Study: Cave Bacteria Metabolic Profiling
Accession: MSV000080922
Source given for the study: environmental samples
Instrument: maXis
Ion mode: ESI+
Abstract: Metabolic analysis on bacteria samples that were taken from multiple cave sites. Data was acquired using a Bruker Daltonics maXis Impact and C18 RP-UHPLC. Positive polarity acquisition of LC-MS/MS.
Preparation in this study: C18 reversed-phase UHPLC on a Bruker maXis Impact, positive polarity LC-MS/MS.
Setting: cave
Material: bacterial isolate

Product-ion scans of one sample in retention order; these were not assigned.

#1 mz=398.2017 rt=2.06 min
m/z = 89.9918; 110.0737; 113.0687; 114.0590; 115.9585; 116.0701; 122.1016; 125.0381; 126.0827; 127.0510; 139.0461; 139.0835; 141.1017; 141.1362; 150.0891; 151.0834; 154.0246; 155.1181; 167.1170; 169.1359; 177.0666; 184.1021; 195.1133; 196.1148; 197.1263; 202.0672; 209.1048; 221.1128; 229.0116; 239.1608; 255.1460; 296.9322; 303.1158; 309.9507; 312.0048; 339.1203
Abund = 2190; 1829; 1738; 1783; 2573; 10000; 1625; 1603; 2145; 2054; 2642; 1738; 3521; 1693; 4922; 1715; 1603; 2800; 2190; 1693; 2325; 1805; 5532; 1670; 2438; 2100; 1693; 2122; 1851; 1648; 2551; 2031; 1919; 1715; 1625; 1829

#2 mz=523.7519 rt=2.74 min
m/z = 110.0712; 116.0709; 120.0813; 121.0841; 129.1033; 133.0573; 140.0702; 166.0597; 171.0814; 187.0703; 197.1293; 199.1079; 201.1227; 213.1254; 217.1147; 218.1255; 219.1153; 226.1198; 226.1464; 227.1136; 229.0697; 229.1183; 231.0954; 234.1402; 244.0883; 244.1326; 245.1107; 263.1393; 314.1673; 346.1515; 356.1461; 394.1589; 436.1848; 454.1883; 507.1940; 521.1948
Abund = 7959; 4116; 6401; 2496; 8394; 2512; 2253; 2529; 2578; 3096; 2463; 2301; 3291; 1945; 3745; 1880; 2803; 2803; 2432; 6177; 1962; 3079; 2886; 2009; 1913; 1848; 10000; 4944; 4668; 2205; 2366; 3564; 2690; 1993; 2140; 2432

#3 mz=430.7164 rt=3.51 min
m/z = 84.0829; 93.0687; 95.0859; 99.0426; 102.0912; 110.0699; 112.0871; 115.0379; 116.0706; 120.0797; 123.1160; 127.0865; 147.1165; 155.0808; 156.0835; 156.0899; 159.0656; 169.1354; 175.0869; 176.0880; 183.1499; 211.1429; 213.1182; 216.1227; 217.1297; 223.0647; 226.1169; 230.1105; 240.1712; 242.1415; 255.1507; 262.0955; 337.2185; 348.1815; 359.2026; 388.1605
Abund = 543; 458; 412; 1562; 874; 1097; 396; 1575; 974; 874; 2009; 431; 396; 423; 485; 423; 3950; 462; 400; 620; 416; 485; 393; 10000; 1967; 393; 450; 643; 396; 901; 635; 408; 593; 396; 812; 408

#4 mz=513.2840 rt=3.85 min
m/z = 84.0446; 98.0602; 101.0713; 120.0804; 126.0549; 148.0619; 167.1178; 171.1489; 181.0979; 195.1131; 199.1429; 208.1076; 209.0917; 214.1393; 217.1329; 218.1365; 227.1014; 233.1630; 245.1143; 246.1163; 314.1849; 342.1801; 343.1842; 355.1572; 356.1493; 358.2124; 359.2136; 375.2390; 427.2700; 428.2685; 453.2075; 455.2638; 456.2662; 457.2690; 472.2905; 486.2688
Abund = 382; 335; 332; 1970; 872; 385; 676; 2239; 795; 1594; 920; 363; 967; 425; 3022; 452; 812; 702; 10000; 1654; 332; 4031; 856; 629; 509; 1006; 582; 377; 1613; 933; 348; 3457; 1082; 359; 1216; 576

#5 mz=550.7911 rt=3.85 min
m/z = 110.0697; 116.0715; 120.0828; 133.0615; 136.0755; 137.0763; 155.0803; 156.0845; 169.1306; 183.1490; 184.1510; 211.1448; 212.0969; 213.0871; 213.1235; 217.1322; 218.1389; 229.1510; 230.1133; 231.1142; 232.1150; 235.1431; 236.1449; 240.1678; 245.1268; 251.1532; 252.1338; 263.1378; 337.2209; 338.2229; 365.2159; 366.2181; 367.2231; 399.2006; 400.2049; 406.2377
Abund = 1157; 781; 491; 695; 3750; 423; 3132; 627; 596; 3599; 420; 901; 420; 2080; 698; 2905; 543; 537; 10000; 1401; 417; 2203; 676; 1438; 2148; 571; 2225; 1016; 5723; 1201; 2260; 549; 417; 938; 827; 417

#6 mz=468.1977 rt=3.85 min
m/z = 96.0791; 102.0914; 108.0479; 110.0696; 120.0763; 130.0647; 134.0733; 140.0372; 156.0804; 174.0529; 175.0556; 186.1298; 193.0964; 197.1347; 199.1178; 200.1319; 213.0799; 219.0793; 219.1175; 227.0990; 240.0455; 258.0598; 282.8547; 289.0967; 289.1424; 299.1563; 322.1872; 323.1419; 325.1385; 325.6728; 326.1435; 352.1452; 359.1225; 381.1836; 426.8759; 453.1641
Abund = 1936; 3486; 1777; 5581; 2391; 2209; 1731; 1799; 1913; 2255; 2028; 2551; 2278; 2688; 2620; 2369; 1846; 2483; 2255; 2004; 6196; 10000; 1823; 1799; 2551; 1731; 2734; 2278; 6357; 1731; 1846; 2346; 2004; 1777; 2073; 1754

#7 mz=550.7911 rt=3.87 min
m/z = 116.0696; 120.0796; 127.0858; 133.0624; 136.0761; 137.0812; 155.0815; 156.0822; 169.1368; 172.1101; 183.1487; 184.1519; 211.1463; 212.0974; 213.0860; 213.1255; 217.1325; 230.1132; 231.1155; 235.1441; 240.1679; 245.1285; 246.1317; 252.1344; 253.1341; 257.1277; 263.1385; 269.1619; 337.2220; 338.2231; 360.1902; 365.2163; 366.2152; 399.2001; 400.2008; 408.1893
Abund = 430; 855; 672; 841; 3342; 587; 4275; 403; 379; 637; 2791; 488; 557; 341; 2612; 531; 2896; 10000; 878; 1656; 825; 1483; 391; 1537; 611; 410; 1158; 621; 4465; 969; 403; 2607; 438; 1469; 518; 347

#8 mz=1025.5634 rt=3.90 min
m/z = 171.1162; 199.1482; 204.0900; 227.0980; 229.1502; 230.1149; 245.1162; 246.1146; 294.1719; 296.2001; 326.2122; 342.1847; 355.1615; 359.1995; 373.1684; 455.2624; 472.2906; 486.2629; 566.2895; 583.3193; 584.3231; 653.3917; 655.4124; 680.3750; 682.3876; 753.4460; 781.4559; 782.4583; 783.4565; 810.3997; 827.4285; 828.4292; 829.4375; 830.4298; 1014.4132; 1025.5591
Abund = 389; 439; 554; 421; 444; 435; 536; 385; 426; 453; 421; 829; 851; 435; 513; 1076; 407; 705; 499; 2710; 1630; 677; 545; 417; 815; 394; 3896; 2249; 554; 902; 10000; 3242; 627; 380; 426; 4546

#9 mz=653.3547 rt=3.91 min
m/z = 84.0808; 86.0963; 87.1021; 97.0414; 120.0800; 129.1025; 136.0770; 143.1181; 157.1319; 166.0861; 177.0999; 183.1495; 185.1634; 187.1047; 189.1229; 190.1271; 213.1605; 215.1022; 215.1409; 223.1071; 224.1102; 229.1521; 244.1292; 254.1523; 288.0815; 344.1762; 364.6779; 384.1631; 427.2191; 427.7226; 443.1612; 470.7649; 487.2070; 506.2745; 613.3226; 622.0224
Abund = 3325; 6274; 3127; 2815; 10000; 8159; 4524; 3525; 4612; 9155; 5234; 3857; 7031; 3792; 7319; 3591; 3635; 5723; 4192; 7671; 4812; 5234; 4812; 2971; 3369; 3325; 3081; 3259; 3259; 3926; 2749; 3481; 5918; 3948; 4700; 3459

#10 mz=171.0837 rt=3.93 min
m/z = 84.0790; 88.0284; 110.0696; 113.0443; 114.0273; 116.0493; 118.0699; 128.9424; 130.0893; 131.9322; 139.0111; 140.0507; 141.0582; 142.0618; 143.0618; 144.0764; 148.0595; 151.1105; 157.0466; 158.0671; 166.0533; 167.0587; 167.0901; 168.0230; 168.0635; 169.0500; 169.0771
Abund = 957; 1299; 701; 1282; 991; 461; 1162; 872; 1077; 718; 974; 10000; 2375; 735; 752; 991; 786; 1145; 854; 820; 2700; 8667; 1094; 1265; 2222; 837; 1008

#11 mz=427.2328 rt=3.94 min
m/z = 86.0962; 110.0746; 125.0337; 129.1013; 130.0652; 131.0677; 139.0851; 155.0598; 156.0661; 157.0760; 169.0754; 170.0766; 171.0886; 175.1057; 181.0966; 197.1060; 197.1321; 199.1104; 225.1392; 226.1418; 227.1506; 242.1100; 243.1213; 254.1633; 263.0818; 268.1447; 270.1837; 282.1586; 283.1627; 298.1738; 299.1799; 310.1534; 314.1476; 315.1505; 328.1635; 427.2309
Abund = 882; 338; 627; 438; 10000; 1331; 342; 2101; 492; 798; 5801; 693; 274; 563; 876; 319; 317; 442; 3179; 570; 388; 298; 285; 285; 641; 914; 561; 2378; 415; 3940; 859; 1031; 4561; 668; 351; 1620

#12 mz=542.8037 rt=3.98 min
m/z = 116.0703; 119.0822; 129.1024; 169.1309; 173.1268; 175.1202; 185.0741; 197.1288; 198.1304; 199.1071; 211.1443; 213.0638; 213.0847; 226.1174; 227.1010; 229.1542; 230.1140; 236.0860; 236.1140; 254.0920; 263.1386; 264.0760; 264.1408; 280.1651; 282.0862; 292.1382; 296.1964; 298.1696; 331.1591; 360.1913; 365.1186; 395.2741; 397.2485; 430.2254; 496.3415; 527.2704
Abund = 1957; 2042; 1208; 2354; 1765; 1219; 1925; 5820; 1219; 1851; 1177; 1498; 1689; 1219; 1379; 2310; 6162; 1230; 1379; 6567; 10000; 1700; 3101; 2150; 7017; 1241; 1658; 1455; 2632; 8696; 1294; 1241; 2491; 1604; 1368; 1241

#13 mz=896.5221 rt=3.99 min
m/z = 101.0719; 171.1132; 173.0963; 187.1125; 197.1289; 216.0973; 226.1178; 229.1500; 230.1137; 244.1341; 258.1523; 263.1585; 324.1715; 326.2029; 344.1909; 359.1639; 360.1982; 445.2505; 453.2067; 455.2592; 473.1903; 486.2654; 508.3197; 528.1657; 583.3174; 584.3212; 615.1406; 653.3947; 682.3911; 698.3823; 699.3864; 700.3867; 718.8315; 781.4587; 782.4576; 896.5159
Abund = 1031; 1094; 1233; 969; 1371; 1321; 1069; 1572; 2542; 1170; 1257; 994; 969; 1295; 1031; 1006; 1044; 1006; 1309; 2729; 1057; 1044; 1107; 1031; 1584; 2327; 1069; 1233; 2101; 10000; 5825; 2678; 1082; 2000; 1887; 4138

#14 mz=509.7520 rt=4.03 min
m/z = 86.0944; 110.0714; 120.0816; 121.0832; 127.0871; 129.1012; 136.0746; 141.1000; 150.0555; 156.1213; 166.0866; 183.1138; 185.0879; 197.1265; 198.1221; 201.1249; 202.1198; 209.1405; 213.0870; 214.0925; 215.1360; 217.1333; 229.1161; 229.1544; 230.1121; 237.1353; 249.0880; 270.1096; 303.1448; 326.1689; 335.0915; 355.1922; 360.1590; 376.1799; 437.7213; 445.2440
Abund = 2333; 10000; 3254; 1450; 1400; 2458; 1488; 1349; 2434; 2030; 1337; 1703; 2837; 1514; 1866; 1791; 1462; 2295; 7808; 1904; 1349; 3000; 1703; 1538; 1337; 2006; 1538; 2837; 4905; 2686; 1375; 2156; 1992; 2383; 2131; 1538

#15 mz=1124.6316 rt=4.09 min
m/z = 195.1149; 227.0993; 229.1195; 247.1244; 314.1837; 342.1803; 343.1834; 344.1787; 454.2276; 455.2194; 455.2651; 456.2632; 472.2366; 472.2904; 486.2705; 555.3283; 583.3218; 584.3260; 585.3250; 653.3983; 654.3984; 682.3881; 683.3920; 781.4575; 782.4611; 783.4621; 827.4295; 829.4401; 878.5001; 909.4764; 926.4944; 926.6424; 927.4984; 928.4967; 929.4997; 1124.6301
Abund = 255; 297; 351; 364; 352; 877; 269; 1642; 490; 239; 1295; 324; 1527; 407; 484; 490; 3352; 1364; 338; 948; 435; 557; 515; 4314; 2411; 432; 435; 302; 229; 400; 10000; 232; 5103; 1359; 324; 6152

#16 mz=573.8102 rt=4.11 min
m/z = 86.0969; 110.0706; 126.0533; 129.1052; 143.1167; 143.1593; 155.0840; 156.0819; 166.0577; 169.0664; 171.1491; 195.1109; 199.1064; 199.1465; 217.1326; 218.1344; 227.1048; 229.1552; 244.1240; 245.1242; 247.1376; 260.1169; 263.1403; 268.1311; 343.1028; 343.1951; 426.2169; 427.2250; 472.2978; 474.7418; 475.2470; 495.2248; 508.2172; 510.2350; 555.3245; 572.0341
Abund = 3086; 4680; 4363; 7480; 3157; 3369; 3936; 4468; 3191; 3936; 9785; 5566; 3440; 6489; 5425; 3618; 3086; 6064; 4893; 5034; 4326; 2979; 3760; 3972; 3474; 3191; 5000; 3298; 4148; 8618; 10000; 3865; 3015; 3086; 2979; 3901

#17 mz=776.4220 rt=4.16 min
m/z = 86.0991; 102.0752; 116.0714; 120.0767; 183.1483; 197.1307; 201.1213; 213.1209; 217.1187; 217.1393; 227.1056; 229.1500; 230.1134; 244.1308; 245.1121; 246.1219; 251.1434; 296.1997; 298.1714; 314.2104; 331.1586; 342.1834; 385.2118; 397.2439; 455.2607; 456.2803; 496.3108; 510.2618; 513.1260; 527.2968; 583.3201; 584.3089; 626.3542; 707.3950; 708.4041; 725.4180
Abund = 1665; 1102; 1844; 2527; 1377; 1365; 1138; 1354; 1246; 1940; 1857; 1246; 2646; 1929; 10000; 2251; 1161; 1234; 1270; 1150; 2502; 2610; 1917; 1533; 2993; 1174; 1210; 1820; 1221; 1294; 2827; 1210; 1377; 1138; 1389; 2191

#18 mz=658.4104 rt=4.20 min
m/z = 116.0695; 129.1028; 169.0957; 183.1118; 183.1456; 186.1234; 187.1267; 201.1220; 214.1188; 215.1379; 219.1458; 229.1511; 230.1178; 230.1546; 245.1146; 263.1379; 282.1798; 296.1959; 298.1849; 300.2008; 310.1815; 315.1851; 319.0597; 337.2126; 340.1672; 388.2068; 396.2216; 397.2065; 397.2465; 404.1713; 414.2354; 446.1653; 455.2589; 472.1963; 483.2968; 602.0255
Abund = 1897; 1703; 1304; 1329; 1703; 6748; 1471; 2323; 10000; 1484; 1200; 1484; 1174; 1458; 2026; 1149; 1677; 1226; 2168; 1277; 1239; 1161; 1329; 1458; 1613; 1677; 1871; 1174; 1406; 1522; 2039; 1174; 1355; 1677; 1497; 1691

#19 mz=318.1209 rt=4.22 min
m/z = 84.0833; 116.0698; 129.1046; 130.0916; 132.0670; 144.0441; 152.0748; 154.0767; 158.0622; 160.0617; 169.9922; 175.0889; 181.0727; 184.0970; 187.0880; 191.1005; 199.0526; 214.0975; 217.1418; 222.9148; 255.1145; 257.1044; 258.0310; 258.0821; 261.0893; 272.1185; 274.0894; 275.1198; 282.0981; 282.1859; 292.1023; 300.1114; 300.1532; 301.1161; 316.1118; 318.1243
Abund = 917; 423; 487; 455; 417; 468; 474; 513; 423; 1532; 500; 410; 545; 442; 404; 417; 481; 436; 423; 449; 474; 840; 404; 423; 442; 1230; 1122; 417; 493; 455; 570; 10000; 436; 2352; 609; 1199

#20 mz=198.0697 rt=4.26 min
m/z = 93.0419; 98.0568; 98.0937; 99.0608; 102.0466; 112.9600; 117.0720; 124.1110; 127.0534; 129.0530; 129.1050; 130.0650; 130.0909; 133.0556; 136.0926; 137.0727; 137.1108; 146.0580; 149.1232; 153.0611; 154.0660; 155.0698; 156.0829; 167.0649; 169.0760; 169.1418; 170.0835; 173.0274; 173.0849; 180.0687; 181.0298; 181.0757; 182.0812; 184.0853; 191.0275; 198.0728
Abund = 695; 3135; 952; 660; 672; 717; 840; 1567; 762; 941; 862; 862; 717; 649; 649; 672; 717; 840; 941; 739; 5039; 3181; 717; 1154; 2666; 1355; 1411; 1567; 706; 884; 660; 10000; 7202; 672; 728; 784

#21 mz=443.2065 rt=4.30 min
m/z = 84.0443; 110.0705; 113.0361; 116.0667; 120.0782; 130.0660; 131.0683; 133.0785; 136.0739; 144.0788; 155.0577; 156.0170; 156.0759; 161.0424; 164.1141; 169.0746; 182.0811; 196.1104; 198.1015; 225.0954; 226.1523; 229.1334; 232.1945; 252.0724; 298.1634; 299.8683; 300.1473; 301.1479; 328.1606; 346.1531; 348.1072; 383.1502; 383.7712; 403.0131; 437.7035; 443.2072
Abund = 721; 1300; 797; 1196; 948; 987; 683; 816; 693; 702; 787; 1215; 683; 664; 693; 825; 778; 674; 1025; 854; 768; 911; 674; 968; 939; 693; 10000; 1869; 968; 892; 683; 721; 844; 759; 920; 2646

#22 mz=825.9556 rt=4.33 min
m/z = 86.0948; 116.0676; 169.1352; 197.1279; 199.1071; 204.1041; 208.1114; 215.1358; 227.0993; 229.1151; 229.1551; 230.1132; 244.1264; 245.1219; 279.1278; 286.1880; 296.1945; 326.1696; 331.1630; 344.1780; 345.1791; 395.2536; 396.2634; 417.2346; 454.2244; 456.2861; 473.2934; 486.2678; 555.3152; 583.3233; 584.3303; 627.3704; 707.4036; 708.4199; 725.4172; 726.3994
Abund = 2729; 2306; 2542; 3718; 3223; 2400; 2070; 2683; 5786; 3293; 2659; 2354; 3223; 2306; 2400; 2566; 3035; 2095; 3835; 10000; 3364; 3928; 2494; 2141; 2705; 2776; 2588; 2306; 2212; 5527; 2917; 2141; 3647; 3083; 3860; 2494

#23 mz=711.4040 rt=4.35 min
m/z = 116.0689; 120.0803; 147.0815; 164.0779; 166.0833; 169.1369; 199.1075; 219.1381; 227.1021; 229.1144; 244.1283; 247.1276; 296.1938; 297.1865; 298.1736; 326.2070; 342.1806; 344.1795; 345.1817; 397.2379; 398.2503; 407.1924; 427.2715; 455.2592; 456.2571; 467.7793; 486.2618; 495.2472; 497.3072; 515.2690; 516.1429; 555.3138; 583.3255; 584.3229; 593.3756; 622.0303
Abund = 2007; 1099; 1111; 992; 1505; 1422; 4001; 1194; 5327; 1589; 1660; 2783; 1230; 1219; 2725; 1899; 1183; 10000; 1410; 2126; 1087; 1003; 1255; 1984; 1266; 1075; 1075; 1219; 1219; 1027; 1087; 1625; 1517; 1470; 1266; 1266

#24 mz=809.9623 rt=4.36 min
m/z = 99.0549; 112.0809; 120.0806; 126.0571; 129.1005; 136.0815; 183.1119; 183.1461; 212.1055; 213.1204; 227.1189; 229.1554; 263.1383; 264.1429; 326.2094; 329.2120; 360.1889; 361.1917; 362.1898; 366.1668; 391.2212; 405.2069; 409.2390; 459.2526; 465.2077; 520.1505; 547.1496; 551.6970; 594.3472; 614.7462; 622.0309; 638.3411; 638.3911; 639.3583; 752.3971; 775.9449
Abund = 464; 511; 717; 571; 491; 478; 776; 644; 471; 551; 504; 537; 4141; 737; 571; 531; 10000; 2090; 584; 498; 484; 544; 1009; 883; 484; 557; 504; 478; 737; 478; 690; 531; 491; 637; 551; 511

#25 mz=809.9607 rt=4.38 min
m/z = 86.0951; 110.0717; 122.8585; 169.1293; 179.1413; 183.1423; 187.1463; 195.1169; 197.1374; 200.1376; 201.1390; 203.1596; 209.1069; 211.1461; 213.0856; 235.1127; 263.1377; 264.1421; 280.2031; 314.1690; 360.1887; 361.1927; 362.1970; 399.1994; 466.7851; 489.1920; 589.2552; 621.3181; 622.3047; 626.2631; 638.3389; 639.3467; 645.2679; 696.1294; 766.4109; 808.4473
Abund = 582; 912; 546; 876; 589; 855; 661; 1063; 884; 963; 754; 690; 546; 603; 575; 654; 5347; 1422; 733; 575; 10000; 1975; 740; 618; 575; 747; 575; 697; 682; 582; 1056; 783; 553; 618; 733; 618

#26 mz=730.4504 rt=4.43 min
m/z = 86.1003; 104.0509; 111.0604; 116.0671; 130.0508; 149.0726; 197.1320; 199.1825; 211.1035; 227.1741; 229.1561; 230.1173; 233.1538; 242.1532; 243.0907; 244.1310; 245.1227; 245.1906; 260.1058; 263.1036; 329.1796; 338.2053; 340.2580; 345.1799; 356.1788; 373.1905; 374.1939; 436.1621; 486.2762; 487.2737; 523.2102; 571.3608; 599.3335; 599.3660; 600.3469; 684.9150
Abund = 1348; 1771; 1056; 1407; 1456; 1893; 1068; 1493; 1554; 2026; 1068; 1190; 1675; 1068; 1190; 1274; 1299; 1056; 10000; 1056; 1007; 1007; 1190; 1044; 1250; 7754; 1031; 1093; 3047; 1031; 1226; 1432; 1153; 1104; 1771; 1007

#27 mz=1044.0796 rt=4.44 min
m/z = 101.0730; 156.0742; 195.1163; 197.1278; 209.0994; 229.1512; 230.1164; 242.1426; 245.1119; 246.1141; 308.1933; 355.1579; 392.1929; 455.2607; 456.2545; 472.2864; 537.2941; 565.8265; 583.3271; 584.3232; 628.8474; 638.3480; 639.3434; 679.3570; 683.4041; 781.4689; 827.4265; 828.4349; 831.2994; 845.4526; 846.4459; 865.4334; 865.4843; 926.4918; 1032.6091; 1033.6104
Abund = 685; 729; 817; 642; 707; 562; 715; 839; 10000; 1714; 868; 919; 642; 657; 547; 1058; 620; 562; 3152; 1182; 591; 1014; 627; 547; 540; 883; 1655; 1824; 554; 1248; 605; 635; 554; 547; 846; 547

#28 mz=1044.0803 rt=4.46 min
m/z = 163.1328; 209.0609; 242.1460; 244.1306; 245.1145; 246.1149; 267.0909; 268.1347; 308.1928; 326.2091; 342.1842; 355.1691; 356.1454; 373.1600; 389.2049; 409.2301; 455.2638; 461.2676; 555.3233; 583.3176; 584.3294; 639.1277; 683.1009; 819.2055; 827.4269; 828.4341; 834.4869; 846.4464; 847.4456; 858.5298; 858.6113; 866.4472; 886.2753; 927.4957; 1032.6102; 1033.6088
Abund = 897; 909; 1124; 1124; 10000; 1970; 897; 934; 1161; 1212; 1174; 1237; 1288; 1451; 897; 1149; 1970; 972; 1073; 2563; 1389; 897; 1023; 1035; 3030; 2412; 1073; 1174; 1174; 909; 909; 1111; 1225; 985; 1957; 1338

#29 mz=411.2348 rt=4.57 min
m/z = 110.0710; 155.0751; 158.9556; 169.0835; 172.1117; 181.1048; 182.0847; 183.1452; 185.0710; 191.0358; 196.0853; 197.0949; 198.1017; 217.1321; 222.0975; 227.1248; 236.1152; 237.1265; 238.1009; 238.1292; 240.0688; 252.1481; 253.1547; 262.1406; 266.1613; 267.1646; 268.1119; 296.0988; 298.1542; 299.1541; 312.1744; 323.2381; 365.2283; 367.1591; 371.1819; 411.2405
Abund = 618; 570; 357; 584; 362; 323; 604; 425; 551; 449; 840; 1676; 1005; 526; 415; 323; 401; 942; 415; 483; 372; 10000; 1246; 362; 1019; 367; 328; 415; 1444; 391; 468; 410; 575; 396; 401; 5659

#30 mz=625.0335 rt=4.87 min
m/z = 269.9361; 289.9424; 331.9526; 349.9629; 351.9597; 353.9551; 373.9629; 393.9691; 394.9715; 413.9769; 415.9694; 455.9869; 456.9922; 457.9792; 475.9911; 477.9876; 478.9893; 540.0035; 541.0068; 558.0146; 559.0143; 622.0281; 623.0303
Abund = 127; 190; 346; 124; 168; 115; 120; 531; 131; 293; 273; 324; 104; 108; 457; 673; 143; 1499; 382; 562; 129; 10000; 3584
